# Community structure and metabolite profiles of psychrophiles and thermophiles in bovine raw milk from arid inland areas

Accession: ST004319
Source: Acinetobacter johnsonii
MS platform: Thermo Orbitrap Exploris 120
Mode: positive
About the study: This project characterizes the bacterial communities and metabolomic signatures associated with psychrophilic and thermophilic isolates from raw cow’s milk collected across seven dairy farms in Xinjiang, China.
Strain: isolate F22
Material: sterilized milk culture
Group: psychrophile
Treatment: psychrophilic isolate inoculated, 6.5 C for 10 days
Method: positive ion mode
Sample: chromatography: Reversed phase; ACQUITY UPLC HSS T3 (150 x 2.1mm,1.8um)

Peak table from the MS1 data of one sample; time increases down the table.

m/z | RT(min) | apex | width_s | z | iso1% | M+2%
878.7027 | 5.99 | 4.5e4 | 6 | - | - | -
544.4074 | 5.99 | 2.6e5 | 2 | 1 | 32 | -
186.1858 | 5.99 | 1.6e5 | 2 | - | - | -
328.3586 | 5.99 | 5.7e4 | 7 | - | - | -
223.1700 | 5.99 | 4.7e4 | 5 | - | - | -
421.2578 | 5.99 | 4.4e4 | 1 | - | - | -
524.3728 | 5.99 | 4.3e4 | 2 | - | - | -
159.9697 | 5.99 | 3.9e4 | 1 | - | - | -
344.3534 | 6.00 | 3.6e5 | 3 | 1 | 22 | -
493.2823 | 6.00 | 3.1e5 | 2 | 1 | 28 | -
515.2643 | 6.00 | 2.3e5 | 2 | 1 | 30 | -
257.1157 | 6.00 | 1.8e5 | 4 | - | - | -
234.1627 | 6.00 | 1.3e5 | 3 | - | - | -
410.3256 | 6.00 | 1.0e5 | 4 | - | - | -
593.3887 | 6.00 | 6.0e4 | 2 | - | - | -
475.3469 | 6.00 | 5.5e4 | 14 | - | - | -
231.1247 | 6.00 | 4.9e4 | 24 | - | - | -
105.0338 | 6.00 | 4.8e4 | 2 | - | - | -
140.9862 | 6.00 | 4.2e4 | 9 | - | - | -
311.2224 | 6.00 | 4.1e4 | 4 | - | - | -
167.9991 | 6.00 | 3.7e4 | 2 | - | - | -
500.3810 | 6.00 | 2.9e5 | 3 | 1 | 29 | -
235.1336 | 6.00 | 2.6e5 | 4 | 1 | 15 | -
505.3358 | 6.00 | 8.3e4 | 3 | - | - | -
293.2119 | 6.00 | 4.8e4 | 2 | - | - | -
766.5615 | 6.00 | 4.2e4 | 3 | - | - | -
125.0843 | 6.00 | 4.1e4 | 5 | - | - | -
392.3151 | 6.00 | 3.9e4 | 5 | - | - | -
579.5279 | 6.00 | 3.7e4 | 2 | - | - | -
140.0685 | 6.01 | 1.7e5 | 20 | - | - | -
388.3435 | 6.01 | 1.5e5 | 4 | 1 | 31 | -
539.1653 | 6.01 | 7.7e4 | 12 | - | - | -
180.1388 | 6.01 | 5.8e4 | 2 | - | - | -
291.1959 | 6.01 | 4.2e4 | 2 | - | - | -
456.3546 | 6.02 | 3.1e5 | 3 | 1 | 23 | -
285.2046 | 6.02 | 1.1e5 | 3 | - | - | -
461.3092 | 6.02 | 9.1e4 | 2 | - | - | -
290.2851 | 6.02 | 8.0e4 | 4 | - | - | -
269.1658 | 6.02 | 7.9e4 | 2 | - | - | -
253.1807 | 6.02 | 4.8e4 | 10 | - | - | -
426.3228 | 6.02 | 2.9e5 | 3 | 2 | 44 | -
412.3283 | 6.02 | 2.9e5 | 3 | 1 | 21 | -
368.3021 | 6.02 | 1.6e5 | 3 | - | - | -
795.6479 | 6.02 | 7.0e4 | 5 | - | - | -
263.2225 | 6.02 | 6.2e4 | 2 | - | - | -
334.2362 | 6.02 | 5.1e4 | 2 | - | - | -
402.3592 | 6.02 | 2.8e5 | 3 | 1 | 28 | -
398.3273 | 6.02 | 1.9e5 | 3 | 2 | 47 | -
417.2836 | 6.02 | 1.5e5 | 2 | - | - | -
219.1750 | 6.02 | 1.3e5 | 3 | - | - | -
307.2490 | 6.02 | 8.3e4 | 2 | - | - | -
197.1542 | 6.02 | 7.3e4 | 2 | - | - | -
292.2260 | 6.02 | 6.4e4 | 4 | - | - | -
351.2753 | 6.02 | 5.9e4 | 2 | - | - | -
395.3013 | 6.02 | 5.6e4 | 2 | - | - | -
282.3163 | 6.02 | 5.4e4 | 3 | - | - | -
255.2327 | 6.02 | 4.5e4 | 5 | - | - | -
373.2575 | 6.03 | 1.8e5 | 3 | - | - | -
448.3361 | 6.03 | 1.3e5 | 5 | 2 | 77 | -
329.2309 | 6.03 | 1.1e5 | 3 | - | - | -
355.0708 | 6.03 | 8.5e4 | 3 | - | - | -
318.2416 | 6.03 | 5.6e4 | 5 | - | - | -
411.3631 | 6.03 | 4.7e4 | 2 | - | - | -
176.9725 | 6.03 | 4.6e4 | 4 | - | - | -
429.3737 | 6.03 | 4.0e4 | 2 | - | - | -
344.2805 | 6.03 | 1.5e5 | 3 | - | - | -
320.2591 | 6.03 | 1.3e5 | 3 | - | - | -
113.0348 | 6.03 | 5.9e4 | 46 | - | - | -
189.0810 | 6.03 | 4.5e4 | 6 | - | - | -
334.3119 | 6.03 | 3.6e4 | 2 | - | - | -
268.3008 | 6.04 | 1.2e5 | 3 | - | - | -
278.2487 | 6.04 | 8.8e4 | 5 | - | - | -
300.2906 | 6.04 | 8.5e4 | 6 | - | - | -
313.3307 | 6.04 | 5.7e4 | 3 | - | - | -
282.2801 | 6.04 | 5.6e4 | 12 | - | - | -
307.2258 | 6.04 | 5.3e4 | 2 | - | - | -
360.2521 | 6.04 | 5.1e4 | 2 | - | - | -
235.1698 | 6.04 | 4.7e4 | 4 | - | - | -
540.4125 | 6.04 | 4.7e4 | 5 | - | - | -
184.0020 | 6.04 | 3.7e4 | 2 | - | - | -
432.2394 | 6.04 | 2.0e5 | 3 | 1 | 35 | -
314.3428 | 6.04 | 7.8e4 | 6 | - | - | -
119.0860 | 6.04 | 7.1e4 | 5 | - | - | -
271.2278 | 6.04 | 5.2e4 | 12 | - | - | -
405.2648 | 6.04 | 4.7e4 | 9 | - | - | -
488.3026 | 6.04 | 4.2e4 | 6 | - | - | -
321.2416 | 6.04 | 3.9e4 | 3 | - | - | -
765.5149 | 6.04 | 3.9e4 | 2 | - | - | -
785.5871 | 6.04 | 3.6e4 | 4 | - | - | -
258.2799 | 6.05 | 8.9e4 | 8 | - | - | -
332.0962 | 6.05 | 4.5e4 | 7 | - | - | -
592.6775 | 6.05 | 4.4e4 | 4 | - | - | -
226.9522 | 6.05 | 4.7e4 | 3 | - | - | -
159.9695 | 6.05 | 4.5e4 | 3 | - | - | -
745.5007 | 6.05 | 3.8e4 | 4 | - | - | -
774.6017 | 6.05 | 3.7e4 | 3 | - | - | -
749.5250 | 6.06 | 2.0e5 | 2 | 1 | 55 | -
129.1277 | 6.06 | 1.6e5 | 3 | - | - | -
358.3694 | 6.06 | 8.7e4 | 5 | - | - | -
341.1579 | 6.06 | 6.4e4 | 1 | - | - | -
104.1073 | 6.06 | 5.7e4 | 3 | - | - | -
844.6887 | 6.06 | 4.3e4 | 3 | - | - | -
274.0931 | 6.06 | 4.1e4 | 4 | - | - | -
244.2278 | 6.06 | 2.4e5 | 3 | - | - | -
526.2942 | 6.06 | 6.5e4 | 5 | - | - | -
572.3820 | 6.06 | 6.1e4 | 2 | - | - | -
199.1699 | 6.06 | 5.9e4 | 6 | - | - | -
401.3461 | 6.06 | 5.1e4 | 9 | - | - | -
877.4827 | 6.06 | 4.4e4 | 5 | - | - | -
109.1015 | 6.06 | 3.8e4 | 7 | - | - | -
156.9910 | 6.06 | 3.8e4 | 4 | - | - | -
319.2267 | 6.06 | 3.8e4 | 3 | - | - | -
126.0553 | 6.07 | 6.1e4 | 4 | - | - | -
293.3008 | 6.07 | 5.1e4 | 2 | - | - | -
408.3327 | 6.07 | 4.9e4 | 3 | - | - | -
410.3873 | 6.07 | 4.5e4 | 2 | - | - | -
203.1435 | 6.07 | 7.3e4 | 2 | - | - | -
337.2368 | 6.07 | 7.2e4 | 6 | - | - | -
265.1806 | 6.07 | 6.4e4 | 4 | - | - | -
209.1542 | 6.07 | 6.1e4 | 6 | - | - | -
852.5535 | 6.07 | 4.9e4 | 7 | - | - | -
334.1146 | 6.07 | 4.7e4 | 9 | - | - | -
791.6361 | 6.07 | 4.1e4 | 2 | - | - | -
354.3014 | 6.08 | 3.7e5 | 4 | 2 | 64 | -
302.2698 | 6.08 | 1.2e5 | 6 | - | - | -
758.2242 | 6.08 | 4.7e4 | 5 | - | - | -
221.9946 | 6.08 | 4.1e4 | 10 | - | - | -
584.4748 | 6.08 | 4.0e4 | 10 | - | - | -
360.2180 | 6.08 | 3.9e4 | 1 | - | - | -
537.6179 | 6.08 | 3.5e4 | 1 | - | - | -
298.3479 | 6.08 | 6.6e4 | 2 | - | - | -
408.3533 | 6.08 | 6.6e4 | 12 | - | - | -
265.2170 | 6.08 | 5.7e4 | 3 | - | - | -
723.5172 | 6.08 | 5.7e4 | 4 | - | - | -
198.1858 | 6.08 | 5.2e4 | 3 | - | - | -
817.6539 | 6.09 | 8.1e4 | 12 | - | - | -
688.2012 | 6.09 | 5.7e4 | 7 | - | - | -
102.6161 | 6.09 | 4.8e4 | 16 | - | - | -
263.2375 | 6.09 | 3.9e4 | 4 | - | - | -
262.1558 | 6.09 | 3.3e5 | 2 | 1 | 14 | -
406.3301 | 6.09 | 2.6e5 | 41 | - | - | -
315.1213 | 6.09 | 1.3e5 | 3 | - | - | -
267.1962 | 6.09 | 8.3e4 | 5 | - | - | -
305.2102 | 6.09 | 5.7e4 | 5 | - | - | -
323.2430 | 6.09 | 5.0e4 | 3 | - | - | -
496.3865 | 6.09 | 4.4e4 | 3 | - | - | -
249.1832 | 6.10 | 2.3e5 | 3 | 1 | 19 | -
502.2946 | 6.10 | 1.3e5 | 6 | 1 | 32 | -
313.2385 | 6.10 | 8.0e4 | 9 | - | - | -
191.1800 | 6.10 | 8.0e4 | 4 | - | - | -
218.1546 | 6.10 | 8.0e4 | 3 | - | - | -
478.2942 | 6.10 | 6.9e4 | 7 | - | - | -
857.5086 | 6.10 | 6.3e4 | 24 | - | - | -
702.2498 | 6.10 | 6.3e4 | 2 | - | - | -
394.1353 | 6.10 | 4.9e4 | 6 | - | - | -
341.1956 | 6.10 | 4.7e4 | 2 | - | - | -
143.0343 | 6.10 | 4.4e4 | 10 | - | - | -
227.2013 | 6.10 | 2.6e5 | 3 | - | - | -
295.2274 | 6.10 | 2.3e5 | 6 | 1 | 22 | -
335.2205 | 6.10 | 2.1e5 | 5 | - | - | -
418.2451 | 6.10 | 1.0e5 | 5 | - | - | -
811.6702 | 6.10 | 7.1e4 | 15 | - | - | -
545.3284 | 6.10 | 6.4e4 | 4 | - | - | -
614.1821 | 6.10 | 5.2e4 | 5 | - | - | -
332.0961 | 6.10 | 4.4e4 | 3 | - | - | -
707.3932 | 6.11 | 3.4e5 | 16 | - | - | -
423.2003 | 6.11 | 1.6e5 | 5 | - | - | -
372.3483 | 6.11 | 9.4e4 | 5 | - | - | -
813.2817 | 6.11 | 7.5e4 | 2 | - | - | -
342.3743 | 6.11 | 6.5e4 | 10 | - | - | -
311.2221 | 6.11 | 5.5e4 | 3 | - | - | -
151.0969 | 6.11 | 5.2e4 | 7 | - | - | -
553.5115 | 6.11 | 4.7e4 | 6 | - | - | -
125.0843 | 6.11 | 4.3e4 | 5 | - | - | -
304.3007 | 6.11 | 4.3e4 | 5 | - | - | -
834.5232 | 6.11 | 3.3e5 | 46 | - | - | -
170.0969 | 6.11 | 2.1e5 | 3 | - | - | -
123.0808 | 6.11 | 1.1e5 | 4 | - | - | -
306.2437 | 6.11 | 1.1e5 | 2 | - | - | -
478.3231 | 6.11 | 1.0e5 | 2 | - | - | -
356.3900 | 6.11 | 7.1e4 | 3 | - | - | -
438.3205 | 6.11 | 6.8e4 | 7 | - | - | -
521.1386 | 6.11 | 6.1e4 | 3 | - | - | -
806.5705 | 6.11 | 5.2e4 | 3 | - | - | -
727.4671 | 6.11 | 5.0e4 | 4 | - | - | -
398.3268 | 6.11 | 4.5e4 | 3 | - | - | -
662.5032 | 6.11 | 4.0e4 | 3 | - | - | -
600.4725 | 6.11 | 3.9e4 | 3 | - | - | -
149.0601 | 6.12 | 3.1e5 | 3 | - | - | -
872.5789 | 6.12 | 6.1e4 | 4 | - | - | -
209.1542 | 6.12 | 5.2e4 | 2 | - | - | -
335.2590 | 6.12 | 5.2e4 | 7 | - | - | -
706.6332 | 6.12 | 5.1e4 | 2 | - | - | -
129.1026 | 6.12 | 4.8e4 | 5 | - | - | -
766.5617 | 6.12 | 4.8e4 | 3 | - | - | -
430.3540 | 6.12 | 4.3e4 | 2 | - | - | -
265.2535 | 6.12 | 3.8e4 | 2 | - | - | -
449.3726 | 6.12 | 9.0e4 | 3 | - | - | -
121.0287 | 6.12 | 7.4e4 | 2 | - | - | -
778.5371 | 6.12 | 6.4e4 | 19 | - | - | -
